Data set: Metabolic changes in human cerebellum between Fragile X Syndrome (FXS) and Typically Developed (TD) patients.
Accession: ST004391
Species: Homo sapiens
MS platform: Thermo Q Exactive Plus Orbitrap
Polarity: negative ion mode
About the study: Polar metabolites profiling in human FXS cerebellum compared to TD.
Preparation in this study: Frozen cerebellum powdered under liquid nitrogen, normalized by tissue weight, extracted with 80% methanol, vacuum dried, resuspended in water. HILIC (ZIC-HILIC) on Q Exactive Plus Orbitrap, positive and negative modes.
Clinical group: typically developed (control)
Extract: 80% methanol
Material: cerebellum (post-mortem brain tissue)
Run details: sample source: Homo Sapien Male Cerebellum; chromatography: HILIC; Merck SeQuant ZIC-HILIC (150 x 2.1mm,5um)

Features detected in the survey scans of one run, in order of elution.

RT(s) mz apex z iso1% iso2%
514 161.056 7.7e4 - - -
514 166.028 3.6e4 - - -
514 263.018 3.3e4 - - -
514 273.034 3.0e4 - - -
514 95.984 2.9e4 - - -
514 138.909 2.6e4 - - -
514 144.915 2.4e4 - - -
514 270.216 2.3e4 - - -
514 269.024 2.3e4 - - -
516 225.099 1.4e5 1 13 -
516 231.059 7.8e4 - - -
516 285.987 5.4e4 - - -
516 272.884 3.5e4 - - -
516 144.027 3.5e4 - - -
516 264.998 4.0e4 - - -
517 112.050 1.7e5 - - -
517 99.924 1.6e5 - - -
517 261.073 5.3e4 - - -
517 223.994 3.0e4 - - -
517 236.030 2.9e4 - - -
517 199.097 2.7e4 - - -
517 260.982 2.6e4 - - -
518 231.023 7.4e4 - - -
518 325.025 4.2e4 - - -
519 204.051 1.9e5 - - -
519 195.905 1.6e5 - - -
519 159.970 1.1e5 - - -
519 203.960 9.9e4 - - -
519 141.959 9.2e4 - - -
519 254.078 8.7e4 1 15 -
519 192.911 5.7e4 - - -
519 208.020 5.5e4 - - -
519 78.958 5.3e4 - - -
519 354.004 5.3e4 - - -
519 196.903 4.6e4 - - -
519 309.004 4.6e4 1 16 30
519 328.059 4.3e4 - - -
519 147.954 4.1e4 - - -
519 299.982 4.0e4 - - -
519 236.068 3.8e4 - - -
519 273.071 3.6e4 - - -
519 234.987 3.2e4 - - -
519 179.960 3.0e4 - - -
519 302.073 2.8e4 - - -
519 357.092 2.5e4 - - -
519 307.008 1.2e5 - - -
519 285.964 5.1e4 - - -
519 338.074 3.6e4 - - -
519 359.045 3.0e4 - - -
519 337.078 2.4e4 - - -
520 133.991 2.2e5 - - -
520 123.044 1.4e5 - - -
520 216.853 1.3e5 - - -
520 188.067 8.4e4 - - -
520 177.965 7.0e4 - - -
520 171.006 5.4e4 - - -
520 228.960 4.1e4 1 10 -
520 295.094 3.9e4 - - -
520 228.944 3.9e4 - - -
520 386.975 3.8e4 - - -
520 98.938 3.7e4 - - -
520 286.060 3.5e4 - - -
520 132.922 3.3e4 - - -
520 126.055 3.2e4 - - -
520 294.977 2.6e4 - - -
520 243.062 2.6e4 - - -
520 509.050 2.5e4 - - -
521 337.063 1.4e5 - - -
521 406.002 7.8e4 1 18 -
521 353.037 6.5e4 1 10 -
521 337.051 2.6e4 - - -
522 181.976 1.8e5 - - -
522 331.055 1.8e5 1 11 -
522 371.001 1.7e5 - - -
522 135.029 1.6e5 - - -
522 202.980 1.5e5 - - -
522 247.969 1.5e5 - - -
522 215.960 1.2e5 - - -
522 146.036 1.1e5 - - -
522 210.910 1.1e5 - - -
522 146.063 9.1e4 - - -
522 170.996 8.8e4 - - -
522 357.134 8.7e4 1 10 -
522 417.022 8.5e4 - - -
522 101.933 7.8e4 - - -
522 139.980 7.3e4 - - -
522 372.996 7.3e4 1 10 10
522 425.137 4.1e4 - - -
522 540.037 4.0e4 1 27 39
522 278.993 3.8e4 - - -
522 405.066 3.6e4 - - -
522 186.025 3.4e4 - - -
522 357.035 3.0e4 - - -
522 366.914 2.5e4 - - -
522 369.913 2.5e4 - - -
522 106.927 2.5e4 - - -
522 496.073 2.4e4 - - -
522 521.133 2.4e4 - - -
522 500.091 2.3e4 - - -
522 317.057 2.2e4 - - -
522 351.014 2.0e5 1 11 14
522 383.084 2.0e5 1 14 -
522 276.998 6.6e4 - - -
522 399.058 5.0e4 1 12 -
522 386.131 4.8e4 - - -
522 556.010 2.3e4 - - -
523 112.039 1.8e5 - - -
523 110.984 1.3e5 - - -
523 199.986 8.7e4 - - -
523 488.163 8.4e4 1 35 -
523 293.099 8.3e4 - - -
523 148.060 6.7e4 - - -
523 311.980 6.3e4 - - -
523 586.057 5.1e4 1 26 40
523 564.075 3.3e4 1 24 53
523 518.056 3.3e4 - - -
523 110.024 3.1e4 - - -
523 411.009 2.9e4 - - -
523 441.034 2.8e4 - - -
523 418.019 2.6e4 - - -
523 254.249 2.3e4 - - -
523 556.165 7.3e4 1 23 -
523 361.102 7.2e4 - - -
523 429.105 5.4e4 - - -
523 451.087 4.6e4 1 14 -
523 551.992 3.6e4 - - -
523 419.017 3.4e4 - - -
523 553.987 2.9e4 1 35 39
525 106.040 1.4e5 - - -
525 221.971 1.1e5 - - -
525 201.965 9.5e4 - - -
525 174.015 9.5e4 - - -
525 97.028 5.5e4 - - -
525 220.974 5.0e4 - - -
525 159.102 4.6e4 - - -
525 139.006 3.3e4 - - -
525 305.019 2.6e4 - - -
526 120.065 1.7e5 - - -
526 329.112 9.6e4 - - -
526 350.016 7.8e4 - - -
526 131.070 6.1e4 - - -
526 389.097 5.5e4 - - -
526 546.050 3.9e4 - - -
526 516.157 3.6e4 1 44 -
526 381.032 3.1e4 - - -
526 397.115 4.2e4 - - -
527 271.972 2.1e5 - - -
527 78.958 1.6e5 - - -
527 411.079 7.9e4 1 15 -
527 359.050 7.0e4 - - -
527 377.014 5.6e4 - - -
527 95.960 3.6e4 - - -
527 377.061 3.5e4 - - -
527 365.058 3.4e4 - - -
527 486.217 2.7e4 - - -
527 122.024 2.6e4 - - -
527 220.979 2.4e4 - - -
527 389.144 2.3e4 - - -
529 228.064 5.9e4 - - -
529 524.067 3.4e4 1 28 42
529 336.008 2.3e4 - - -
530 371.071 2.2e5 1 13 3
530 115.039 2.0e5 - - -
530 196.022 1.0e5 - - -
530 71.012 8.0e4 - - -
530 349.089 6.5e4 - - -
530 122.984 6.0e4 - - -
530 212.013 4.7e4 - - -
530 358.981 3.7e4 - - -
530 72.008 3.7e4 - - -
530 283.228 2.7e4 - - -
530 532.155 2.7e4 - - -
530 398.996 2.3e4 - - -
531 336.999 1.3e5 1 9 13
531 510.051 5.8e4 1 27 48
531 356.985 5.5e4 - - -
532 301.065 1.4e5 1 16 -
532 275.964 1.0e5 1 6 -
532 132.023 6.1e4 - - -
532 336.000 4.2e4 - - -
532 317.039 3.9e4 - - -
532 357.107 3.7e4 - - -
532 518.069 3.7e4 1 43 30
532 256.963 3.3e4 - - -
532 385.129 3.0e4 - - -
532 91.029 2.4e4 - - -
532 291.951 2.4e4 - - -
532 267.072 6.5e4 1 8 -
532 387.045 4.5e4 1 13 -
533 329.060 2.0e5 - - -
533 154.011 1.4e5 - - -
533 174.026 1.4e5 - - -
533 174.063 1.4e5 - - -
533 173.967 1.1e5 - - -
533 362.998 7.1e4 - - -
533 152.011 3.8e4 - - -
533 126.030 2.9e4 - - -
533 313.959 2.7e4 - - -
533 94.029 2.4e4 - - -
533 301.053 2.4e4 - - -
535 143.070 1.5e5 - - -
535 174.054 1.4e5 - - -
535 233.955 7.9e4 - - -
535 315.096 4.8e4 - - -
535 345.034 4.4e4 1 24 -
535 363.046 4.4e4 - - -
535 203.064 3.9e4 - - -
535 235.951 3.3e4 - - -
535 364.993 2.7e4 - - -
535 132.043 2.5e4 - - -
535 496.036 5.2e4 1 25 40
536 322.983 2.1e5 - - -
536 300.049 1.2e5 - - -
536 209.953 1.0e5 - - -
536 160.060 8.9e4 - - -
536 174.066 4.8e4 - - -
536 185.056 4.7e4 - - -
536 145.954 4.4e4 - - -
536 436.145 4.3e4 1 16 -
536 504.054 3.7e4 1 23 38
536 239.128 3.1e4 - - -
536 283.105 2.7e4 - - -
536 107.049 2.7e4 - - -
536 343.091 2.7e4 - - -
536 151.039 2.6e4 - - -
536 330.064 2.6e4 - - -
536 189.965 2.6e4 - - -
536 518.018 2.6e4 1 47 49
538 303.024 7.2e4 - - -
538 101.932 5.5e4 - - -
538 174.055 4.5e4 - - -
538 206.163 3.9e4 - - -
538 343.118 3.6e4 - - -
538 558.065 2.8e4 1 19 -
538 160.948 2.6e4 - - -
538 97.039 2.4e4 - - -
538 216.012 2.4e4 - - -
538 84.937 2.3e4 - - -
538 142.050 2.3e4 - - -
538 321.984 8.2e4 - - -
538 334.126 4.8e4 - - -
539 125.964 2.1e5 - - -
539 232.955 1.4e5 - - -
539 229.961 8.6e4 - - -
539 144.975 8.4e4 - - -
539 133.026 6.2e4 - - -
539 372.153 4.6e4 1 24 -
539 169.954 4.5e4 - - -
539 324.980 4.1e4 - - -
539 302.993 3.9e4 - - -
539 169.086 3.4e4 - - -
539 352.898 3.1e4 - - -
539 123.948 3.0e4 - - -
539 113.023 3.0e4 - - -
539 126.964 3.0e4 - - -
539 454.026 2.8e4 - - -
539 479.238 2.8e4 1 22 -
539 428.072 5.0e4 1 41 -
539 509.945 3.3e4 - - -
539 355.898 2.4e4 - - -
540 342.969 1.3e5 - - -
540 186.040 8.0e4 - - -
540 169.985 7.5e4 - - -
540 272.054 5.0e4 - - -
540 309.032 4.9e4 - - -
540 240.112 4.9e4 - - -
540 116.920 3.9e4 - - -
540 131.980 3.8e4 - - -
540 205.950 3.2e4 - - -
540 561.110 2.8e4 1 25 39
540 511.940 2.6e4 1 28 40
540 358.944 2.6e4 - - -
540 323.986 2.3e4 - - -
541 394.135 9.5e4 - - -
541 344.965 5.9e4 1 17 -
541 337.046 4.8e4 - - -
541 474.147 3.7e4 1 17 -
541 420.913 3.4e4 - - -
541 583.093 2.5e4 1 38 36
541 410.109 2.4e4 - - -
541 497.990 2.4e4 - - -
542 132.033 2.0e5 - - -
542 107.035 1.8e5 - - -
542 171.006 7.8e4 - - -
542 271.948 6.4e4 - - -
542 261.097 5.9e4 1 23 -
542 120.056 5.4e4 - - -
542 91.029 5.2e4 - - -
542 340.125 2.6e4 - - -
543 217.083 1.2e5 - - -
543 239.871 8.5e4 - - -
543 163.061 5.7e4 - - -
543 217.007 5.6e4 - - -
543 136.051 5.4e4 - - -
543 271.933 3.5e4 - - -
543 287.922 2.5e4 - - -
543 100.925 2.3e4 - - -
543 138.019 2.3e4 - - -
543 394.918 2.3e4 - - -
544 372.964 6.5e4 1 19 -
544 317.009 3.5e4 - - -
545 234.872 1.3e5 - - -
545 194.004 6.1e4 - - -
545 116.923 3.1e4 - - -
545 209.978 2.8e4 - - -
545 305.886 2.4e4 - - -
545 293.915 2.4e4 - - -
545 269.089 2.4e4 - - -
545 200.173 2.3e4 - - -
546 240.871 1.8e5 - - -
546 238.870 1.5e5 - - -
546 95.979 4.9e4 - - -
546 340.796 3.7e4 1 12 -
546 116.932 3.3e4 - - -
546 295.020 2.3e4 - - -
547 459.046 2.7e4 - - -
548 143.915 1.8e5 - - -
548 426.023 1.5e5 1 12 -
548 146.965 1.2e5 - - -
548 254.015 4.5e4 - - -
548 150.001 2.9e4 - - -
548 110.999 2.6e4 - - -
548 151.039 2.5e4 - - -
548 126.055 2.3e4 - - -
548 404.105 4.3e4 - - -
549 242.873 8.8e4 - - -
549 236.870 7.9e4 - - -
549 144.915 2.6e4 - - -
549 337.797 2.6e4 - - -
549 338.795 2.4e4 - - -
551 92.928 1.0e5 - - -
551 247.094 3.9e4 - - -
551 74.992 3.7e4 - - -
551 227.992 3.5e4 - - -
551 215.067 3.1e4 - - -
551 166.957 2.6e4 - - -
551 487.101 5.4e4 - - -
552 274.105 6.8e4 1 14 -
552 160.948 3.6e4 - - -
554 116.923 3.7e4 - - -
554 133.013 2.9e4 - - -
554 261.038 4.6e4 - - -
555 230.114 1.4e5 - - -
555 161.913 1.3e5 - - -
555 136.891 1.2e5 - - -
555 246.955 4.2e4 - - -
555 167.057 3.4e4 - - -
555 220.887 2.4e4 - - -
557 146.965 2.0e5 - - -
557 129.018 1.5e5 - - -
557 200.895 4.1e4 - - -
557 152.923 2.8e4 - - -
557 323.029 2.4e4 - - -
558 100.984 1.8e5 - - -
558 99.007 7.3e4 - - -
558 135.894 4.3e4 - - -
558 613.141 4.0e4 1 36 -
558 234.839 3.8e4 - - -
558 216.944 3.3e4 - - -
558 302.534 3.0e4 - - -
558 214.898 2.5e4 - - -
558 606.075 1.1e5 1 23 -
559 243.099 1.2e5 - - -
559 122.966 5.1e4 - - -
559 138.909 5.0e4 - - -
559 95.984 4.5e4 - - -
559 162.959 4.4e4 - - -
559 204.913 4.3e4 - - -
559 201.906 4.0e4 - - -
559 134.912 4.0e4 - - -
559 240.887 3.4e4 - - -
559 256.862 3.2e4 - - -
561 116.930 9.2e4 - - -
561 168.990 7.5e4 - - -
561 280.021 3.5e4 - - -
561 168.049 3.5e4 - - -
561 313.959 2.7e4 - - -
561 178.933 2.4e4 - - -
562 148.051 7.3e4 - - -
562 121.051 7.1e4 - - -
562 92.024 7.0e4 - - -
562 134.035 6.2e4 - - -
562 216.869 4.0e4 - - -
562 136.918 2.8e4 - - -
562 201.113 2.5e4 - - -
562 244.906 2.4e4 - - -
564 237.871 1.3e5 - - -
564 156.920 4.7e4 - - -
564 116.923 3.9e4 - - -
564 190.858 3.8e4 - - -
564 206.046 3.3e4 - - -
564 194.876 2.6e4 - - -
564 127.050 2.4e4 - - -
564 116.933 2.3e4 - - -
564 182.854 2.3e4 - - -
565 92.928 1.5e5 - - -
565 253.050 5.9e4 1 5 -
565 219.992 3.3e4 - - -
567 260.089 5.5e4 - - -
567 378.919 3.4e4 - - -
